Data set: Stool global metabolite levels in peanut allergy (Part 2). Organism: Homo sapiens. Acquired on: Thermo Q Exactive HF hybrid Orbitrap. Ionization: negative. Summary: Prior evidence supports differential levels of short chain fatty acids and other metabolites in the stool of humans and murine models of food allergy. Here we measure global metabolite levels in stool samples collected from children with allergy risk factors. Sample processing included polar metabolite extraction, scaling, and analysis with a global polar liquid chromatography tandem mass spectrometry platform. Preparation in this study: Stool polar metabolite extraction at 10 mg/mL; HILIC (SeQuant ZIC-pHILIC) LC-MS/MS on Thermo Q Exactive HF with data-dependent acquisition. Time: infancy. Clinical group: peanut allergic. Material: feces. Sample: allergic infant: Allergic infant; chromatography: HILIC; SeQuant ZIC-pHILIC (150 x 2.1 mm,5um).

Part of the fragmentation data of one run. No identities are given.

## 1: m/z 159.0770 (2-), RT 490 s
70.0290  1
72.0443  2
87.0554  6
88.0394  44
98.0602  4
115.0868  27
159.0770  100

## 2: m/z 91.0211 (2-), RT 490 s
59.0129  5
59.9662  10
74.9898  100
75.9611  5
91.0211  14
93.0004  68

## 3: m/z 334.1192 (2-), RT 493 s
60.0125  1
71.0124  2
73.0279  1
145.0501  1
154.6678  1
170.0497  1
188.0612  5
300.3408  3
334.1199  100

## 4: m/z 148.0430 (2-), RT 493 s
54.1321  13
70.7024  12
82.3698  11
86.3726  10
91.0952  11
91.8365  11
96.2367  14
98.9457  11
100.0392  16
107.8943  10
121.7953  12
129.8351  11
132.6920  11
148.0428  100

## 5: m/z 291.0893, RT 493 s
61.0091  2
71.0129  2
83.0130  1
145.0307  4
145.0498  1
189.0578  2
291.0901  100

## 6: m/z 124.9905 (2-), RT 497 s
79.9564  55
94.9799  30
106.9799  8
124.9906  100

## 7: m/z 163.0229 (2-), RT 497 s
71.0128  10
71.0492  2
72.9921  2
73.0285  100
81.0336  10
83.0128  10
83.0492  5
87.0441  2
99.0442  22
101.0233  4
143.0348  3
145.0500  93

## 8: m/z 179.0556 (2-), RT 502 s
59.0128  6
71.0127  1
71.0492  4
72.9921  4
73.0285  3
75.0077  42
81.0337  2
87.0079  3
99.0077  1
125.0236  2
143.0343  8
161.0451  14
179.0558  100

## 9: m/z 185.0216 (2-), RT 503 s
72.9921  8
78.9581  100
110.9844  100
152.9954  10
183.0274  3
185.0219  89

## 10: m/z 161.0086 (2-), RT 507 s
68.9971  4
71.0128  58
87.0078  6
99.0078  100
143.0345  5
161.0087  6

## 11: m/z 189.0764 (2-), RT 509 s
68.9969  3
71.0125  2
88.0389  3
99.0078  17
99.0806  17
101.0708  3
127.0756  17
129.0185  100
129.0549  68
145.0612  20
145.0860  3
171.0655  6
174.0167  23
189.0761  80

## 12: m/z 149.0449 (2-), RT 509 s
59.0124  6
71.0125  16
73.0282  13
75.0075  15
75.2639  3
82.1636  3
85.7971  3
87.0075  4
89.0233  63
96.2196  4
103.0387  6
107.8766  4
131.0332  4
149.0450  100

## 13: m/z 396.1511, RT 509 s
59.0128  29
71.0128  19
89.0234  20
95.0129  7
101.0235  21
113.0233  9
119.0343  6
136.0393  7
143.0344  3
161.0448  6
168.0657  4
179.0556  3
234.0984  15
396.1519  100

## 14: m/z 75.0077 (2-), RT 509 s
58.3529  1
59.9663  4
63.3944  1
72.9921  5
75.0077  100
77.8942  1
78.2958  1
81.6415  1
81.8918  1
81.8971  1
86.3581  1
93.0001  2
94.1626  1

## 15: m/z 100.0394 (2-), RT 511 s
56.7515  50
58.9380  58
60.4279  50
64.4171  51
72.6506  54
75.6871  51
75.8968  67
76.0222  57
76.1740  51
79.2513  59
82.8227  49
96.2260  86
100.0390  100
107.8862  56

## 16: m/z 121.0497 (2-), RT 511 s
59.0128  53
71.0128  100
72.6171  3
75.7449  3
75.8136  3
79.1479  3
82.8175  3
86.3584  3
87.0075  5
89.0233  30
101.0231  15
107.8724  3
121.0494  22
132.6253  3

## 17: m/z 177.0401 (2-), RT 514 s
59.0128  57
69.0331  12
71.0128  43
72.9921  100
73.0284  17
85.0285  30
87.0080  21
87.0440  14
89.0232  18
97.0286  45
103.0028  18
115.0391  59
141.0182  11
177.0403  32

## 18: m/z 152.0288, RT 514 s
107.8770  1
108.0195  7
109.0160  3
109.0231  18
110.0713  6
127.0338  1
152.0296  100

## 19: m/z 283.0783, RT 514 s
61.9873  100
139.0091  3
140.0159  2
182.0278  40

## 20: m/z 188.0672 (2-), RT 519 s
58.0287  14
103.0504  18
145.0612  100

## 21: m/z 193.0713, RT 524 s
57.0334  3
59.0128  16
71.0126  4
73.0284  2
82.9586  1
83.0127  3
85.0285  24
95.0491  1
101.0233  4
131.0342  21
154.8176  1
175.0608  49
193.0715  100

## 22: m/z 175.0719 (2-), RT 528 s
86.0602  12
132.0659  100
175.0727  5

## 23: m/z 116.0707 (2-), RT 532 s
51.5333  2
56.1863  2
59.7587  2
69.3053  2
69.4237  2
70.7034  2
72.3669  2
75.6439  2
77.9499  3
78.5790  2
116.0708  100
121.7984  2
132.4196  2
132.4647  2

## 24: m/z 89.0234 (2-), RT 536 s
54.1319  1
59.0125  7
71.0128  8
74.8798  1
77.8255  1
77.8351  1
78.1822  1
81.7626  1
85.2909  1
86.3717  1
87.0075  1
89.0235  100
94.1851  1
107.8894  1

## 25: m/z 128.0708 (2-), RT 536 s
54.1235  1
75.2883  1
75.3156  1
77.9389  1
78.8589  1
82.2811  1
82.2866  1
82.2919  1
96.2197  1
104.8063  1
104.8637  1
107.8714  1
128.0709  100
132.4628  1

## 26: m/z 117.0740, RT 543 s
71.0491  4
73.0285  1
77.9399  1
79.0943  1
79.0995  1
95.0716  1
107.8733  1
117.0744  100

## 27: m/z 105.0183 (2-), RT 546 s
59.0128  11
69.3961  1
72.3794  1
72.9921  35
75.0077  25
75.5592  1
75.5637  1
78.9582  1
82.5870  1
86.4718  1
95.1109  1
99.9249  1
105.0184  100
107.8807  1

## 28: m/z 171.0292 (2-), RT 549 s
65.0384  4
69.0332  3
71.0125  3
72.9919  4
81.0334  7
108.0206  13
109.0286  67
127.0393  100
171.0294  33

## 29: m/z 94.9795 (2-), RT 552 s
76.9690  100
94.9796  42

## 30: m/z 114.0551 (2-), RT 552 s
54.1286  1
66.0336  1
67.6227  1
70.6999  1
72.8296  1
75.5278  1
75.6894  1
82.8702  1
82.8834  1
82.8938  1
82.9170  1
96.2316  1
114.0552  100
121.7914  1
